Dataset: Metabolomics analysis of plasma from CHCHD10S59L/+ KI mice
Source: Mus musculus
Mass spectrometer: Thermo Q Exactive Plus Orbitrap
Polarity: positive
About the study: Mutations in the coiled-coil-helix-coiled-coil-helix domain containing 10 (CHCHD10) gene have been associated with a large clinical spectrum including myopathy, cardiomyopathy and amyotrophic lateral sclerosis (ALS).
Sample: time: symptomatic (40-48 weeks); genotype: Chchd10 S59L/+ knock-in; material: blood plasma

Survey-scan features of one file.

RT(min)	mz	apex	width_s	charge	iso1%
8.35	811.671	6.0e6	4	1	52
8.35	814.690	3.3e6	4	1	29
8.37	662.429	3.3e6	4	1	44
8.37	813.686	6.8e6	4	-	-
8.37	636.425	9.3e6	4	1	34
8.37	74.097	3.7e6	8	-	-
8.50	120.066	9.8e6	5	1	5
8.50	74.061	4.0e6	5	1	5
8.50	160.133	1.3e8	5	1	9
8.50	660.425	3.5e6	4	1	42
8.50	102.056	3.4e6	5	-	-
8.53	632.394	2.6e6	4	1	36
8.57	137.071	1.8e7	4	1	8
8.57	623.418	3.5e6	4	1	42
8.59	676.421	3.3e6	5	1	40
8.64	646.410	3.0e6	4	1	37
8.67	589.434	3.3e6	4	1	40
8.69	130.087	1.6e7	7	1	7
8.72	218.139	1.8e7	4	1	11
8.81	703.577	2.1e7	4	1	43
8.81	638.405	3.2e6	3	1	35
8.83	701.561	1.0e7	3	1	45
8.85	90.056	1.4e7	4	1	4
8.85	622.409	9.5e6	4	1	35
8.85	689.561	2.8e6	3	1	42
8.88	606.378	5.3e6	4	1	33
8.92	116.071	1.7e8	5	1	6
8.92	70.066	3.3e7	5	1	4
8.95	620.394	2.7e6	5	1	37
8.98	106.050	3.2e6	4	1	3
9.00	610.373	6.8e6	4	1	30
9.05	638.441	2.6e6	3	1	36
9.06	624.389	2.3e6	3	1	38
9.06	594.378	1.3e7	5	1	33
9.11	132.066	4.5e6	4	1	6
9.14	575.418	2.5e6	4	1	34
9.23	118.087	1.8e7	5	1	6
9.25	596.357	7.5e6	3	1	31
9.28	568.341	8.8e6	3	1	33
9.32	148.061	3.8e6	4	1	6
